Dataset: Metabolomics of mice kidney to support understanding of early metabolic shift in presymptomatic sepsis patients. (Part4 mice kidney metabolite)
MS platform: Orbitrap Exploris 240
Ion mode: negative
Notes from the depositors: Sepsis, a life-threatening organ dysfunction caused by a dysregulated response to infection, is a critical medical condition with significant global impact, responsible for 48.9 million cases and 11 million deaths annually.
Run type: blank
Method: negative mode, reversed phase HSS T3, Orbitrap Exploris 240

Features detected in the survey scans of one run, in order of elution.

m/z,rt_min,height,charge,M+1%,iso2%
382.130,8.55,5.6e4,-,-,-
186.853,8.55,4.5e4,-,-,-
443.083,8.55,4.4e4,-,-,-
501.115,8.55,4.4e4,-,-,-
271.893,8.55,3.8e4,-,-,-
292.883,8.55,3.4e4,-,-,-
162.934,8.55,3.4e4,-,-,-
309.153,8.55,3.3e4,-,-,-
414.851,8.55,3.3e4,-,-,-
325.906,8.55,3.2e4,-,-,-
525.771,8.55,2.8e4,-,-,-
579.812,8.55,2.6e4,-,-,-
219.951,8.56,1.0e5,-,-,-
159.916,8.56,5.8e4,-,-,-
171.932,8.56,4.6e4,-,-,-
464.880,8.56,3.8e4,-,-,-
126.874,8.56,3.4e4,-,-,-
369.878,8.56,3.1e4,-,-,-
129.933,8.56,3.0e4,-,-,-
270.971,8.56,2.6e4,-,-,-
297.925,8.56,2.6e4,-,-,-
579.059,8.56,2.5e4,-,-,-
174.926,8.57,7.9e4,-,-,-
103.920,8.57,5.3e4,-,-,-
175.910,8.57,3.8e4,-,-,-
92.920,8.57,3.5e4,-,-,-
654.721,8.57,3.4e4,-,-,-
173.876,8.57,3.2e4,-,-,-
673.742,8.57,2.8e4,-,-,-
226.900,8.58,7.7e4,-,-,-
534.781,8.58,5.0e4,-,-,-
458.862,8.58,4.9e4,-,-,-
160.977,8.58,4.4e4,-,-,-
175.962,8.59,4.7e4,-,-,-
297.864,8.59,4.6e4,-,-,-
488.828,8.60,9.2e4,-,-,-
158.901,8.60,8.8e4,-,-,-
227.796,8.60,7.3e4,-,-,-
228.908,8.60,7.1e4,-,-,-
176.909,8.60,6.9e4,-,-,-
230.869,8.60,6.8e4,-,-,-
458.001,8.60,5.6e4,-,-,-
102.942,8.60,5.5e4,-,-,-
197.808,8.60,4.9e4,-,-,-
159.947,8.60,4.6e4,-,-,-
310.842,8.60,3.5e4,-,-,-
202.867,8.60,2.6e4,-,-,-
223.902,8.61,8.5e4,-,-,-
233.155,8.61,8.4e4,-,-,-
484.789,8.61,7.4e4,-,-,-
106.944,8.61,7.0e4,-,-,-
283.856,8.61,6.8e4,-,-,-
375.843,8.61,5.6e4,-,-,-
498.785,8.61,5.2e4,-,-,-
346.863,8.61,5.1e4,-,-,-
358.841,8.61,4.9e4,-,-,-
496.790,8.61,4.6e4,-,-,-
406.862,8.61,4.5e4,-,-,-
298.857,8.61,4.4e4,-,-,-
610.810,8.61,4.2e4,-,-,-
657.717,8.61,3.9e4,-,-,-
231.871,8.61,3.7e4,-,-,-
155.866,8.61,3.7e4,-,-,-
357.922,8.61,3.2e4,-,-,-
660.710,8.61,3.1e4,-,-,-
262.858,8.61,2.8e4,-,-,-
280.869,8.61,2.6e4,-,-,-
208.922,8.61,2.5e4,-,-,-
229.862,8.62,7.6e4,-,-,-
515.823,8.62,6.7e4,-,-,-
511.828,8.62,6.2e4,-,-,-
163.978,8.62,5.0e4,-,-,-
185.947,8.62,4.2e4,-,-,-
500.784,8.62,3.2e4,-,-,-
190.923,8.62,2.8e4,-,-,-
93.909,8.64,5.1e4,-,-,-
271.874,8.64,4.3e4,-,-,-
292.869,8.64,3.4e4,-,-,-
302.874,8.64,3.3e4,-,-,-
83.952,8.64,3.3e4,-,-,-
451.808,8.64,3.3e4,-,-,-
290.890,8.64,3.1e4,-,-,-
624.707,8.64,2.9e4,-,-,-
251.915,8.64,2.8e4,-,-,-
418.846,8.64,2.7e4,-,-,-
219.951,8.65,9.4e4,-,-,-
175.961,8.65,4.4e4,-,-,-
142.925,8.65,3.1e4,-,-,-
237.824,8.65,2.9e4,-,-,-
188.888,8.65,2.6e4,-,-,-
147.935,8.65,2.4e4,-,-,-
673.706,8.65,2.1e4,-,-,-
482.790,8.66,8.4e4,-,-,-
294.869,8.66,3.9e4,-,-,-
187.873,8.66,3.4e4,-,-,-
524.775,8.66,3.4e4,-,-,-
597.790,8.66,3.2e4,-,-,-
468.817,8.66,3.1e4,-,-,-
654.807,8.66,3.0e4,-,-,-
242.887,8.67,9.1e4,-,-,-
